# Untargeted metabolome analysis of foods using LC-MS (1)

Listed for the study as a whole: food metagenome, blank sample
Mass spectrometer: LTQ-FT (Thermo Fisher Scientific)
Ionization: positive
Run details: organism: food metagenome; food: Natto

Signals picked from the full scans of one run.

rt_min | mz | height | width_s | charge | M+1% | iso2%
46.46 | 677.857 | 4.8e5 | 12 | 2 | 60 | -
46.46 | 545.309 | 3.4e5 | 13 | 1 | 20 | -
46.46 | 552.796 | 3.1e5 | 10 | 2 | 60 | -
46.49 | 866.541 | 4.8e5 | 15 | 1 | 54 | -
46.51 | 913.673 | 6.9e5 | 11 | 1 | 49 | 11
46.51 | 540.376 | 5.7e5 | 16 | - | - | -
46.51 | 848.588 | 5.4e5 | 15 | 1 | 45 | 13
46.51 | 613.856 | 2.5e5 | 23 | - | - | -
46.51 | 690.586 | 2.5e5 | 22 | - | - | -
46.53 | 547.146 | 6.1e5 | 14 | 1 | 26 | -
46.53 | 848.890 | 2.5e5 | 13 | 2 | 87 | -
46.56 | 613.865 | 2.7e5 | 6 | - | - | -
46.58 | 613.844 | 2.6e5 | 17 | - | - | -
46.58 | 524.215 | 2.3e5 | 13 | - | - | -
46.58 | 912.981 | 2.0e5 | 10 | 2 | 111 | -
46.58 | 789.216 | 2.0e5 | 10 | - | - | -
46.58 | 541.380 | 2.0e5 | 16 | - | - | -
46.61 | 690.570 | 2.6e5 | 9 | - | - | -
46.61 | 690.562 | 2.0e5 | 9 | - | - | -
46.63 | 542.392 | 5.1e5 | 15 | 1 | 31 | -
46.63 | 908.526 | 3.8e5 | 13 | 2 | 87 | -
46.63 | 664.314 | 2.3e5 | 12 | 2 | 71 | -
46.63 | 613.835 | 2.0e5 | 12 | - | - | -
46.66 | 693.568 | 2.4e5 | 11 | - | - | -
46.66 | 751.660 | 2.3e5 | 13 | 2 | 61 | -
46.66 | 866.959 | 2.2e5 | 12 | - | - | -
46.66 | 693.767 | 2.1e5 | 15 | - | - | -
46.66 | 751.410 | 2.0e5 | 9 | 2 | 113 | -
46.68 | 748.647 | 2.9e5 | 9 | - | - | -
46.68 | 587.320 | 2.6e5 | 12 | 2 | 55 | -
46.68 | 601.529 | 2.5e5 | 12 | - | - | -
46.68 | 748.395 | 2.2e5 | 12 | 2 | 65 | -
46.71 | 866.708 | 2.1e5 | 16 | 2 | 56 | -
46.71 | 821.432 | 2.0e5 | 13 | 2 | 85 | -
46.73 | 602.810 | 3.8e5 | 13 | 2 | 69 | -
46.73 | 639.141 | 2.4e5 | 9 | - | - | -
46.73 | 798.425 | 1.9e5 | 11 | 2 | 48 | -
46.76 | 489.308 | 3.4e5 | 13 | 1 | 28 | -
46.76 | 521.334 | 2.6e5 | 15 | 1 | 32 | -
46.76 | 863.455 | 2.6e5 | 14 | 1 | 50 | -
46.78 | 489.233 | 3.5e5 | 25 | - | - | -
46.80 | 610.325 | 2.0e5 | 13 | 1 | 36 | -
46.82 | 754.473 | 6.9e5 | 13 | 1 | 35 | -
46.82 | 1088.041 | 2.0e5 | 26 | - | - | -
46.85 | 537.275 | 3.6e5 | 15 | 1 | 29 | -
46.85 | 1267.640 | 2.3e5 | 13 | 1 | 65 | 35
46.85 | 738.479 | 1.9e5 | 13 | 1 | 35 | -
46.85 | 1468.781 | 1.9e5 | 18 | 1 | 72 | 30
46.90 | 613.837 | 2.4e5 | 21 | - | - | -
46.92 | 417.250 | 7.0e5 | 14 | 1 | 22 | -
46.92 | 639.157 | 6.6e5 | 18 | 1 | 26 | -
46.92 | 690.564 | 2.6e5 | 16 | - | - | -
46.92 | 975.520 | 2.1e5 | 16 | 1 | 61 | -
46.92 | 1088.541 | 2.0e5 | 25 | - | - | -
46.95 | 718.451 | 3.5e5 | 12 | 1 | 33 | -
47.00 | 609.146 | 4.4e5 | 16 | 1 | 31 | -
47.00 | 743.326 | 3.2e5 | 13 | 1 | 39 | -
47.00 | 908.525 | 2.5e5 | 13 | 2 | 86 | -
47.02 | 612.304 | 4.9e5 | 13 | 1 | 32 | -
47.02 | 463.292 | 2.3e5 | 28 | 1 | 30 | -
47.05 | 641.553 | 2.6e5 | 10 | - | - | -
47.05 | 620.403 | 2.6e5 | 16 | 1 | 30 | -
47.05 | 679.313 | 2.5e5 | 14 | 1 | 29 | -
47.05 | 801.940 | 1.9e5 | 13 | - | - | -
47.07 | 801.689 | 2.5e5 | 10 | 2 | 61 | -
47.09 | 661.762 | 3.3e5 | 11 | - | - | -
47.09 | 641.753 | 2.3e5 | 10 | - | - | -
47.09 | 662.162 | 2.2e5 | 10 | - | - | -
47.09 | 641.953 | 2.1e5 | 9 | - | - | -
47.12 | 826.952 | 2.9e5 | 13 | - | - | -
47.14 | 661.963 | 2.9e5 | 10 | - | - | -
47.14 | 827.203 | 2.7e5 | 11 | - | - | -
47.14 | 661.560 | 1.9e5 | 11 | 1 | 33 | -
47.17 | 696.179 | 4.1e5 | 11 | - | - | -
47.17 | 696.380 | 3.4e5 | 13 | - | - | -
47.17 | 449.277 | 2.2e5 | 18 | 1 | 27 | -
47.19 | 457.339 | 7.3e5 | 30 | - | - | -
47.19 | 919.626 | 3.5e5 | 10 | 1 | 55 | -
47.19 | 870.223 | 2.7e5 | 11 | - | - | -
47.19 | 869.974 | 2.4e5 | 11 | 2 | 102 | -
47.21 | 541.303 | 4.0e5 | 16 | 1 | 29 | -
47.21 | 799.477 | 3.0e5 | 14 | 1 | 35 | -
47.21 | 477.787 | 2.8e5 | 24 | 2 | 58 | -
47.21 | 696.579 | 2.7e5 | 10 | - | - | -
47.21 | 383.197 | 2.5e5 | 16 | 1 | 27 | -
47.21 | 690.602 | 2.5e5 | 11 | - | - | -
47.21 | 613.871 | 2.3e5 | 17 | - | - | -
47.24 | 631.107 | 2.7e5 | 9 | 2 | 39 | -
47.24 | 742.343 | 2.7e5 | 12 | 1 | 28 | -
47.26 | 665.283 | 4.1e5 | 17 | 1 | 34 | -
47.26 | 676.299 | 3.0e5 | 25 | 1 | 45 | -
47.26 | 1224.309 | 1.9e5 | 14 | - | - | -
47.26 | 493.266 | 1.9e5 | 16 | 1 | 25 | -
47.29 | 616.333 | 5.8e5 | 20 | - | - | -
47.29 | 1231.664 | 4.6e5 | 20 | 1 | 64 | 22
47.31 | 707.399 | 4.2e5 | 14 | 1 | 43 | -
47.31 | 656.370 | 2.4e5 | 13 | - | - | -
47.31 | 613.862 | 2.2e5 | 14 | - | - | -
47.31 | 656.619 | 2.1e5 | 11 | - | - | -
47.33 | 656.367 | 2.5e5 | 13 | - | - | -
